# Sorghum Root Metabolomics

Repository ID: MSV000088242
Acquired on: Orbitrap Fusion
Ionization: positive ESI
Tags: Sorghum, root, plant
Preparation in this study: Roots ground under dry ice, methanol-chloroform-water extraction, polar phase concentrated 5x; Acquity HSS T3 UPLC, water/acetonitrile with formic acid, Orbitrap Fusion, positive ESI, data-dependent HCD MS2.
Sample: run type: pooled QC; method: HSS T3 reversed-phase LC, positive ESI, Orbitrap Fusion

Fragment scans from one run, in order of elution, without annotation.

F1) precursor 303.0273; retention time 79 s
moz <- c(218.983, 233.010, 190.988, 200.973, 190.004, 218.962, 162.993, 172.978, 214.998)
y <- c(100, 44, 32, 10, 6, 3, 3, 3, 3)

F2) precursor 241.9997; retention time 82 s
moz <- c(190.988, 218.983, 162.993, 134.998, 153.009, 200.973, 172.978, 231.970)
y <- c(100, 93, 28, 11, 11, 3, 3, 2)

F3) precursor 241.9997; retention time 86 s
moz <- c(190.989, 218.984, 162.994, 153.010, 134.999, 172.979, 231.970, 200.974)
y <- c(100, 94, 29, 12, 11, 2, 2, 2)

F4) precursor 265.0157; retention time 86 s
moz <- c(218.983, 190.988, 200.973, 162.993, 134.998, 172.978, 153.009, 144.983, 116.988)
y <- c(100, 71, 17, 17, 10, 10, 4, 2, 1)

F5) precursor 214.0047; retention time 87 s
moz <- c(193.947, 190.988, 165.952, 162.993, 175.936, 134.998, 147.942, 183.962, 172.979, 153.009, 144.984, 99.851)
y <- c(100, 45, 37, 36, 31, 9, 7, 7, 6, 5, 3, 2)

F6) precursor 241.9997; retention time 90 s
moz <- c(190.989, 218.984, 162.994, 134.999, 153.010, 84.960, 172.979, 200.974, 231.970)
y <- c(100, 92, 28, 11, 11, 2, 2, 2, 2)

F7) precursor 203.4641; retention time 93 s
moz <- c(100.024, 118.034, 82.013, 164.991, 101.025, 179.981, 136.996, 197.991, 192.986, 174.976, 155.007, 84.081, 119.036, 146.981, 165.992, 83.014, 156.963, 193.947, 180.982, 193.985, 118.986, 156.977)
y <- c(100, 31, 18, 15, 9, 8, 7, 7, 7, 4, 3, 3, 3, 2, 2, 2, 2, 2, 2, 2, 1, 1)

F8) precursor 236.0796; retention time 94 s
moz <- c(162.042, 149.011, 177.066, 176.058, 236.079)
y <- c(100, 28, 21, 1, 1)

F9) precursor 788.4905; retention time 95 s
moz <- c(212.842, 370.748, 372.746, 214.840, 530.652, 354.773, 546.626, 528.654, 356.772, 388.720, 386.721, 196.868, 544.627, 632.892, 251.032, 143.009)
y <- c(100, 43, 38, 37, 29, 24, 16, 16, 14, 12, 8, 7, 5, 3, 2, 2)

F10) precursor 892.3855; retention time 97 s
moz <- c(212.842, 214.840, 386.721, 370.748, 544.625, 548.613, 216.836, 186.951, 196.868, 86.044, 286.032, 680.637, 83.960, 436.300)
y <- c(100, 24, 21, 20, 12, 5, 5, 5, 4, 4, 4, 4, 4, 4)

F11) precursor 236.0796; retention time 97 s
moz <- c(162.042, 149.011, 177.066, 236.079)
y <- c(100, 28, 20, 1)

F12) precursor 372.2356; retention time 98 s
moz <- c(154.133, 198.123, 95.060, 175.118)
y <- c(100, 79, 39, 7)

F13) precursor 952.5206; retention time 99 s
moz <- c(208.972, 344.999, 210.971, 363.008, 192.999, 122.924, 209.976, 212.843, 251.031, 206.886, 378.982, 400.959, 416.937, 246.929, 318.794, 944.405, 247.910, 160.897, 577.440, 717.698, 103.116)
y <- c(100, 20, 16, 10, 9, 7, 6, 6, 5, 5, 5, 5, 5, 5, 4, 4, 4, 4, 3, 3, 3)

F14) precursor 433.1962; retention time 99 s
moz <- c(236.079, 149.011, 177.066, 192.089, 162.042, 181.961, 192.998, 133.016, 194.997, 210.970, 184.875, 176.058, 333.133, 208.972)
y <- c(100, 52, 18, 8, 7, 5, 4, 4, 3, 3, 2, 2, 2, 1)

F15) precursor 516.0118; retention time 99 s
moz <- c(192.998, 208.972, 210.971, 346.998, 344.999, 214.850, 194.997, 212.852, 177.024, 193.944, 112.895, 348.998, 347.043, 190.961, 261.929, 328.990, 247.913, 94.893, 117.138, 331.130, 100.081, 202.097, 260.185, 119.932)
y <- c(100, 76, 74, 71, 30, 16, 12, 10, 7, 6, 5, 5, 4, 4, 4, 3, 3, 3, 3, 3, 3, 3, 3, 2)

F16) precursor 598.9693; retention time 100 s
moz <- c(208.972, 344.998, 192.998, 210.971, 346.996, 191.946, 230.955, 326.986, 363.007, 347.035, 384.990, 346.952, 190.960)
y <- c(100, 66, 33, 7, 7, 3, 3, 2, 2, 2, 2, 1, 1)

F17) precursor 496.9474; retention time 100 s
moz <- c(344.999, 208.972, 329.025, 344.952, 192.998)
y <- c(100, 30, 13, 10, 7)

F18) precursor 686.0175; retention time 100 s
moz <- c(208.972, 192.999, 210.971, 344.999, 346.998, 261.929, 363.009, 262.930, 222.988, 194.997, 209.975, 347.038, 112.895, 649.214, 247.911, 181.961, 83.987, 190.963)
y <- c(100, 35, 32, 15, 9, 5, 3, 3, 3, 3, 3, 2, 2, 2, 2, 2, 2, 2)

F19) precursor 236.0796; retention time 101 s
moz <- c(162.043, 149.011, 177.066, 173.513, 221.456, 142.388, 102.552, 114.624, 90.478)
y <- c(100, 31, 21, 10, 2, 2, 2, 2, 1)

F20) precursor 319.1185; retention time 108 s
moz <- c(184.064, 104.107, 136.061)
y <- c(100, 37, 20)

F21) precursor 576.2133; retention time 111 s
moz <- c(118.086, 173.512, 148.517, 432.539, 342.927, 192.269, 277.583, 148.506, 210.624, 103.536, 146.341, 128.805)
y <- c(100, 15, 12, 6, 6, 6, 6, 6, 6, 5, 5, 5)

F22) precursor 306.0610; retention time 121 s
moz <- c(262.071, 174.091, 218.081, 216.065, 190.086, 234.076, 306.060, 160.076, 200.071, 150.055, 172.075, 188.071, 288.047, 216.900)
y <- c(100, 94, 65, 49, 41, 16, 13, 12, 12, 11, 8, 5, 4, 4)

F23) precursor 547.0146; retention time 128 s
moz <- c(354.988, 372.998, 310.998, 329.009, 336.977, 283.002, 216.992, 235.003, 239.013, 267.008, 301.014, 264.993, 292.987, 257.024, 285.021, 173.002, 163.019, 191.014, 255.827, 114.028, 314.897, 320.002, 248.280)
y <- c(100, 97, 92, 45, 40, 35, 30, 29, 24, 18, 16, 13, 12, 11, 11, 6, 6, 6, 4, 4, 4, 4, 3)

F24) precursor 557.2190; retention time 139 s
moz <- c(133.060, 173.515, 87.055, 306.328, 166.561, 172.368, 80.460)
y <- c(100, 21, 16, 8, 7, 6, 5)

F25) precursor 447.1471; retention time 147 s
moz <- c(447.147, 315.105)
y <- c(100, 10)

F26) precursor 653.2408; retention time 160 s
moz <- c(136.061, 268.104, 152.056, 508.955, 381.871, 157.882, 233.793)
y <- c(100, 23, 7, 1, 1, 1, 1)

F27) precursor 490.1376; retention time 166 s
moz <- c(177.055, 145.028, 153.054, 184.038)
y <- c(100, 11, 5, 3)

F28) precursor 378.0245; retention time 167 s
moz <- c(222.018, 192.008, 173.997, 204.006, 363.125, 143.986, 221.995, 177.991, 373.266, 196.001, 117.971, 97.059)
y <- c(100, 57, 23, 14, 14, 11, 9, 8, 6, 6, 5, 5)

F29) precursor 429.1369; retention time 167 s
moz <- c(429.137, 411.126, 86.096, 304.192)
y <- c(100, 27, 6, 5)

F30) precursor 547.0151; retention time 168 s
moz <- c(372.998, 354.988, 310.998, 329.009, 336.977, 283.003, 235.003, 216.992, 239.013, 267.008, 285.021, 301.014, 292.988, 264.993, 173.002, 257.023, 163.018, 124.126, 136.977, 320.970, 139.003, 166.804, 159.117)
y <- c(100, 90, 83, 42, 37, 36, 31, 29, 25, 23, 11, 11, 10, 9, 7, 7, 7, 6, 5, 5, 5, 5, 5)

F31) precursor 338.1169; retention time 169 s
moz <- c(321.058, 159.005, 185.041, 236.056, 262.096, 299.313, 82.102, 217.887)
y <- c(100, 39, 11, 6, 6, 5, 5, 5)

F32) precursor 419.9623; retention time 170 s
moz <- c(238.084, 240.058, 239.055, 138.030, 306.988, 129.909)
y <- c(100, 29, 12, 4, 3, 3)

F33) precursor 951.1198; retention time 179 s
moz <- c(492.140, 362.077, 474.130, 403.092, 456.116, 202.107, 344.067, 260.007, 540.805, 528.138, 804.621, 373.431, 296.952, 257.255, 193.869)
y <- c(100, 21, 21, 10, 6, 4, 4, 2, 2, 2, 2, 2, 2, 2, 2)

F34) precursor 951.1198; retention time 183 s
moz <- c(492.140, 362.077, 474.130, 403.092, 456.122, 199.152, 621.919, 916.355, 94.113, 86.950)
y <- c(100, 22, 18, 9, 5, 4, 4, 4, 3, 3)

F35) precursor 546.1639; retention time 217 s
moz <- c(120.080, 166.086, 535.000, 241.956)
y <- c(100, 82, 7, 5)

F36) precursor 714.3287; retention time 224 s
moz <- c(173.128, 201.124, 203.139, 397.711, 181.065, 88.905)
y <- c(100, 31, 7, 3, 3, 3)

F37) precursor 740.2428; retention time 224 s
moz <- c(195.065, 153.054, 122.027, 314.733, 332.994, 81.984, 336.136, 197.048, 82.946)
y <- c(100, 35, 17, 2, 2, 2, 2, 2, 2)

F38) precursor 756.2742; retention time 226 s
moz <- c(211.096, 181.086, 167.070, 315.053, 149.060, 332.079, 286.074, 145.130, 118.145)
y <- c(100, 36, 27, 8, 4, 2, 2, 2, 2)

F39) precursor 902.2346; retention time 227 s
moz <- c(298.014, 346.035, 244.003, 287.992, 270.019, 347.043, 262.013, 215.972, 258.018, 220.003, 328.024, 288.027, 221.997, 275.992, 257.010, 370.100, 288.999, 660.964, 346.317)
y <- c(100, 77, 36, 35, 32, 27, 20, 17, 11, 11, 11, 10, 8, 8, 6, 5, 5, 5, 5)

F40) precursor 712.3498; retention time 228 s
moz <- c(185.164, 213.160, 86.096, 175.107, 502.117)
y <- c(100, 40, 16, 16, 6)

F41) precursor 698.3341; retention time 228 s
moz <- c(157.133, 185.128, 203.140, 86.096, 272.910)
y <- c(100, 46, 15, 13, 3)

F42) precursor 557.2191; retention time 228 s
moz <- c(133.060, 87.055, 116.034, 131.070, 149.198, 271.139, 150.941)
y <- c(100, 14, 4, 4, 2, 2, 1)

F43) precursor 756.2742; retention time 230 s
moz <- c(211.096, 181.086, 167.070, 149.059, 114.847, 185.163, 327.928, 519.438)
y <- c(100, 42, 23, 4, 3, 3, 2, 2)

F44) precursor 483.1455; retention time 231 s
moz <- c(282.045, 354.103, 336.092, 483.148, 353.082, 300.057, 366.103, 296.098, 282.080, 264.036, 409.488, 266.175)
y <- c(100, 87, 77, 20, 19, 17, 14, 12, 11, 7, 6, 5)

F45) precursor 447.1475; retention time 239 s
moz <- c(447.147, 86.096, 315.105, 173.092, 397.974, 230.139, 173.129, 121.011, 183.195, 127.060, 274.862)
y <- c(100, 15, 14, 7, 7, 6, 5, 5, 5, 4, 4)

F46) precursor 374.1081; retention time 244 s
moz <- c(299.091, 283.096, 311.091, 329.101, 268.072, 279.064, 240.078, 251.070, 211.075, 285.076, 124.039, 239.069, 236.048, 175.038, 301.108, 315.086, 311.056, 163.039, 296.067, 181.068, 223.076, 255.103, 125.041, 248.778, 297.776, 299.060)
y <- c(100, 60, 42, 26, 21, 18, 17, 13, 11, 10, 10, 9, 9, 7, 6, 6, 5, 5, 5, 5, 5, 4, 4, 3, 3, 2)

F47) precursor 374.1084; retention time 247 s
moz <- c(299.091, 283.096, 311.091, 329.102, 268.073, 240.077, 279.065, 251.071, 285.075, 211.075, 223.075, 239.070, 315.089, 236.048, 163.037, 175.038, 301.108, 219.045, 124.039, 177.055, 317.875, 151.949, 290.195, 202.069, 237.053, 243.291, 255.102, 299.060)
y <- c(100, 60, 43, 25, 17, 15, 14, 12, 10, 9, 8, 8, 6, 6, 5, 4, 4, 3, 3, 3, 3, 3, 3, 3, 3, 3, 3, 2)

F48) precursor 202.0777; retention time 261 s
moz <- c(86.096, 132.101, 173.509, 173.692, 166.804, 91.472)
y <- c(100, 16, 14, 4, 4, 3)

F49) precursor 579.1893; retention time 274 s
moz <- c(579.190, 255.066, 447.147, 247.845, 266.100, 107.874, 463.996, 273.872)
y <- c(100, 11, 8, 4, 3, 3, 3, 3)

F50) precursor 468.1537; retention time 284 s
moz <- c(246.073, 173.510, 82.026, 345.496, 81.313, 100.598)
y <- c(100, 24, 10, 5, 4, 4)

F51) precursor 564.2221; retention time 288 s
moz <- c(198.022, 270.079, 252.069, 384.159, 402.169, 133.097, 160.006, 115.086, 244.100, 116.070, 182.027, 287.107, 270.045, 226.089, 294.091, 210.022, 366.148, 110.934)
y <- c(100, 50, 12, 7, 7, 6, 6, 4, 3, 3, 2, 2, 2, 2, 1, 1, 1, 1)
